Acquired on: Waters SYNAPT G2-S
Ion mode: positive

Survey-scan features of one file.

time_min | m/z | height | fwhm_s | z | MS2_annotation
4.12 | 226.049 | 1.0e4 | 20 | 2 |
4.12 | 261.148 | 8.0e3 | 20 | - |
4.12 | 455.190 | 7.8e3 | 20 | - |
4.12 | 279.159 | 6.4e3 | 20 | - |
4.12 | 391.070 | 6.3e3 | 17 | - |
4.12 | 265.105 | 5.3e3 | 37 | - |
4.12 | 315.122 | 5.3e3 | 20 | - |
4.12 | 201.091 | 5.3e3 | 16 | - |
4.12 | 133.065 | 5.1e3 | 20 | - |
4.20 | 638.688 | 1.6e4 | 20 | 2 |
4.20 | 379.137 | 1.3e4 | 20 | - |
4.26 | 130.066 | 1.1e4 | 17 | - |
4.34 | 293.146 | 6.4e5 | 20 | - |
4.34 | 369.151 | 4.4e5 | 13 | 1 | C16H26NaO8+
4.34 | 271.165 | 2.7e5 | 13 | - | C13H23N2O4+
4.34 | 130.050 | 5.1e4 | 13 | - |
4.34 | 129.067 | 2.5e4 | 20 | - |
4.34 | 125.097 | 1.9e4 | 20 | - |
4.34 | 385.123 | 1.6e4 | 22 | - |
4.34 | 135.117 | 1.5e4 | 13 | - |
4.34 | 295.151 | 1.1e4 | 17 | - |
4.34 | 253.154 | 8.3e3 | 17 | - |
4.34 | 781.285 | 7.5e3 | 22 | - |
4.34 | 393.116 | 5.0e3 | 32 | - |
4.40 | 219.102 | 9.5e5 | 12 | 1 | C13H15O3+
4.40 | 177.128 | 2.1e5 | 12 | - | C12H17O+
4.40 | 430.170 | 1.8e5 | 16 | 1 | C19H28NO10+
4.40 | 145.102 | 1.8e5 | 17 | 1 |
4.40 | 159.117 | 1.5e5 | 17 | 1 | C12H15+
4.40 | 117.070 | 1.4e5 | 12 | 1 |
4.40 | 163.076 | 1.2e5 | 12 | 1 |
4.40 | 297.144 | 7.8e4 | 12 | - |
4.40 | 173.096 | 6.6e4 | 17 | 1 |
4.40 | 311.148 | 6.3e4 | 17 | 1 | C16H23O6+
4.40 | 254.138 | 5.9e4 | 17 | 1 |
4.40 | 237.112 | 5.1e4 | 17 | 1 |
4.40 | 473.176 | 4.2e4 | 17 | 1 |
4.40 | 107.049 | 3.4e4 | 12 | - |
4.40 | 115.054 | 3.3e4 | 17 | - |
4.40 | 119.086 | 2.9e4 | 12 | - |
4.40 | 205.122 | 1.9e4 | 17 | 1 |
4.40 | 223.133 | 1.9e4 | 12 | - |
4.40 | 155.086 | 1.7e4 | 17 | - |
4.40 | 265.143 | 1.6e4 | 13 | - |
4.40 | 128.062 | 1.3e4 | 17 | - |
4.40 | 131.086 | 1.3e4 | 17 | - |
4.40 | 107.086 | 1.2e4 | 13 | - |
4.40 | 328.211 | 1.1e4 | 17 | - |
4.40 | 413.143 | 1.0e4 | 17 | 1 |
4.40 | 399.163 | 9.9e3 | 17 | - |
4.40 | 335.149 | 9.7e3 | 12 | - |
4.40 | 105.070 | 9.2e3 | 17 | - |
4.40 | 247.133 | 8.4e3 | 20 | - |
4.40 | 130.078 | 7.7e3 | 17 | - |
4.40 | 275.127 | 6.9e3 | 25 | 1 |
4.40 | 143.086 | 6.4e3 | 17 | - |
4.48 | 259.094 | 2.7e5 | 16 | 1 |
4.48 | 451.098 | 6.8e4 | 20 | 1 |
4.48 | 275.059 | 4.6e4 | 16 | 1 |
4.48 | 245.115 | 3.1e4 | 12 | 1 |
4.48 | 256.085 | 2.4e4 | 20 | - |
4.48 | 638.184 | 1.5e4 | 32 | - |
4.48 | 432.116 | 1.2e4 | 24 | - |
4.48 | 702.159 | 9.1e3 | 20 | - |
4.54 | 429.172 | 2.4e4 | 20 | - |
4.54 | 466.055 | 8.2e3 | 17 | 1 |
4.54 | 344.101 | 4.6e3 | 20 | - |
4.60 | 369.151 | 1.5e5 | 12 | 1 |
4.60 | 293.137 | 1.8e4 | 20 | - |
4.60 | 175.112 | 6.5e3 | 15 | - |
4.60 | 450.174 | 5.2e3 | 15 | - |
4.68 | 419.131 | 1.3e4 | 25 | 1 |
4.68 | 286.201 | 5.6e3 | 25 | - |
4.68 | 457.203 | 4.7e3 | 40 | - |
4.74 | 157.101 | 4.7e3 | 13 | - |
4.74 | 165.091 | 4.6e3 | 25 | - |
4.82 | 433.109 | 1.1e4 | 12 | - |
4.82 | 217.086 | 8.9e3 | 16 | - | C13H13O3+
4.82 | 411.162 | 8.1e3 | 16 | - |
4.82 | 121.065 | 4.5e3 | 16 | - |
4.95 | 330.227 | 1.2e5 | 12 | - |
4.95 | 267.120 | 1.9e4 | 12 | - |
4.95 | 151.076 | 1.3e4 | 15 | - |
4.95 | 181.086 | 9.1e3 | 12 | - |
4.95 | 247.133 | 5.7e3 | 20 | - |
5.07 | 421.146 | 1.7e5 | 15 | 1 |
5.07 | 159.117 | 3.6e4 | 15 | 1 | C12H15+
5.07 | 177.128 | 3.5e4 | 15 | 1 | C12H17O+
5.07 | 303.086 | 2.6e4 | 16 | - |
5.07 | 245.115 | 2.1e4 | 15 | 1 | C13H18NaO3+
5.07 | 117.070 | 1.5e4 | 15 | 1 |
5.07 | 437.116 | 1.5e4 | 15 | - |
5.07 | 403.136 | 8.8e3 | 15 | - |
5.07 | 443.127 | 6.1e3 | 15 | - |
5.07 | 205.122 | 5.1e3 | 20 | - |
5.28 | 286.201 | 1.8e6 | 13 | 1 |
5.28 | 227.128 | 5.9e4 | 13 | - |
5.28 | 249.110 | 1.2e4 | 13 | - |
5.28 | 308.183 | 1.1e4 | 16 | - |
5.28 | 419.130 | 5.3e3 | 16 | - |
5.42 | 463.157 | 1.9e5 | 12 | - | C21H28NaO10+
5.42 | 151.076 | 6.1e4 | 12 | - | C9H11O2+
5.42 | 247.133 | 2.7e4 | 12 | - | C15H19O3+
5.42 | 265.143 | 1.7e4 | 20 | - |
5.42 | 229.123 | 6.5e3 | 12 | - |
5.42 | 219.061 | 6.2e3 | 23 | - |
5.42 | 123.081 | 5.7e3 | 12 | - |
5.48 | 421.146 | 2.9e5 | 20 | 1 |
5.48 | 363.143 | 1.2e5 | 20 | 1 | C19H23O7+
5.48 | 437.119 | 1.3e4 | 23 | - |
5.48 | 819.303 | 1.2e4 | 12 | - |
5.48 | 299.128 | 1.1e4 | 20 | 1 | C18H19O4+
5.48 | 345.133 | 6.7e3 | 20 | - |
5.48 | 317.138 | 6.3e3 | 17 | - |
5.48 | 443.128 | 6.2e3 | 20 | 1 |
5.48 | 377.090 | 4.6e3 | 15 | - |
5.54 | 281.117 | 8.0e3 | 15 | 1 |
5.54 | 403.135 | 7.8e3 | 20 | 1 |
5.54 | 327.123 | 6.4e3 | 15 | 1 |
5.54 | 253.122 | 5.2e3 | 15 | 1 |
5.54 | 199.112 | 5.1e3 | 15 | - |
5.62 | 328.211 | 1.3e4 | 17 | - |
5.62 | 293.137 | 8.3e3 | 20 | - |
5.62 | 319.151 | 5.9e3 | 25 | - |
5.68 | 407.166 | 1.3e4 | 17 | - |
5.68 | 213.091 | 1.1e4 | 29 | - | C14H13O2+
5.76 | 286.201 | 1.8e5 | 17 | 1 |
5.76 | 227.128 | 7.1e3 | 20 | - |
5.81 | 421.146 | 8.5e5 | 17 | 1 |
5.81 | 245.115 | 3.0e5 | 12 | 1 |
5.81 | 159.117 | 3.0e5 | 17 | 1 |
5.81 | 205.122 | 1.9e5 | 17 | - | C13H17O2+
5.81 | 454.206 | 1.6e5 | 16 | - |
5.81 | 117.070 | 9.5e4 | 17 | - |
5.81 | 163.076 | 9.3e4 | 17 | - |
5.81 | 437.119 | 6.2e4 | 17 | - |
5.81 | 107.049 | 2.0e4 | 17 | - |
5.81 | 131.086 | 1.9e4 | 17 | - |
5.81 | 115.054 | 1.6e4 | 17 | - |
5.81 | 129.070 | 1.6e4 | 17 | - |
5.81 | 177.091 | 1.5e4 | 17 | - |
5.81 | 267.121 | 1.4e4 | 34 | - |
5.81 | 317.138 | 1.3e4 | 17 | - |
5.81 | 381.154 | 9.8e3 | 20 | - |
5.81 | 434.065 | 8.5e3 | 25 | 1 |
5.81 | 841.281 | 6.2e3 | 24 | - |
5.81 | 183.116 | 6.0e3 | 20 | - |
5.81 | 335.147 | 5.0e3 | 25 | - |
5.90 | 167.086 | 2.7e5 | 16 | - |
5.90 | 165.070 | 1.6e5 | 16 | - |
5.90 | 152.062 | 8.2e4 | 20 | - |
5.90 | 372.237 | 8.8e3 | 25 | - |
5.90 | 279.155 | 8.7e3 | 16 | - |
5.90 | 349.236 | 8.6e3 | 12 | - |
5.90 | 423.161 | 4.6e3 | 20 | - |
5.96 | 333.130 | 1.1e5 | 24 | - |
5.96 | 288.216 | 9.4e4 | 12 | - |
5.96 | 293.137 | 3.7e4 | 17 | - |
5.96 | 287.125 | 3.4e4 | 24 | - |
5.96 | 469.203 | 3.1e4 | 20 | - |
5.96 | 450.175 | 1.2e4 | 21 | - |
5.96 | 347.110 | 1.1e4 | 12 | - |
5.96 | 463.156 | 1.0e4 | 17 | - |
5.96 | 191.107 | 1.0e4 | 17 | - |
5.96 | 247.133 | 9.6e3 | 21 | - |
5.96 | 298.201 | 8.1e3 | 17 | - |
5.96 | 229.122 | 6.9e3 | 21 | - |
5.96 | 203.107 | 6.1e3 | 17 | - |
5.96 | 235.168 | 4.8e3 | 20 | - |
6.02 | 330.227 | 2.0e5 | 16 | 1 |
6.02 | 166.076 | 3.7e4 | 29 | - |
6.02 | 455.222 | 3.6e4 | 12 | - |
6.02 | 204.087 | 1.2e4 | 16 | - |
6.02 | 165.091 | 8.4e3 | 16 | - |
6.02 | 201.164 | 7.9e3 | 16 | - |
6.02 | 369.151 | 7.2e3 | 29 | - |
6.02 | 435.161 | 6.3e3 | 24 | - |
6.02 | 151.076 | 6.3e3 | 16 | - |
6.10 | 159.117 | 8.8e5 | 17 | 1 | C12H15+
6.10 | 245.114 | 4.6e5 | 17 | 1 |
6.10 | 163.076 | 4.1e5 | 13 | 1 |
6.10 | 205.122 | 3.8e5 | 13 | 1 | C13H17O2+
6.10 | 117.070 | 2.9e5 | 17 | - |
6.10 | 107.049 | 1.0e5 | 13 | - |
6.10 | 131.086 | 6.3e4 | 17 | - |
6.10 | 177.091 | 6.2e4 | 17 | - |
6.10 | 115.055 | 5.1e4 | 25 | - |
6.10 | 119.086 | 5.0e4 | 17 | - |
6.10 | 129.070 | 4.0e4 | 17 | - |
6.10 | 147.080 | 3.7e4 | 17 | - |
6.10 | 253.143 | 3.0e4 | 21 | - |
6.10 | 455.187 | 2.8e4 | 17 | 1 |
6.10 | 275.125 | 2.7e4 | 21 | - |
6.10 | 128.062 | 2.3e4 | 25 | - |
6.10 | 385.145 | 1.7e4 | 29 | - |
6.10 | 105.070 | 1.4e4 | 25 | - |
6.10 | 187.112 | 1.1e4 | 17 | - |
6.10 | 135.081 | 1.0e4 | 17 | - |
6.10 | 145.065 | 9.7e3 | 41 | - |
6.10 | 273.109 | 9.5e3 | 17 | - |
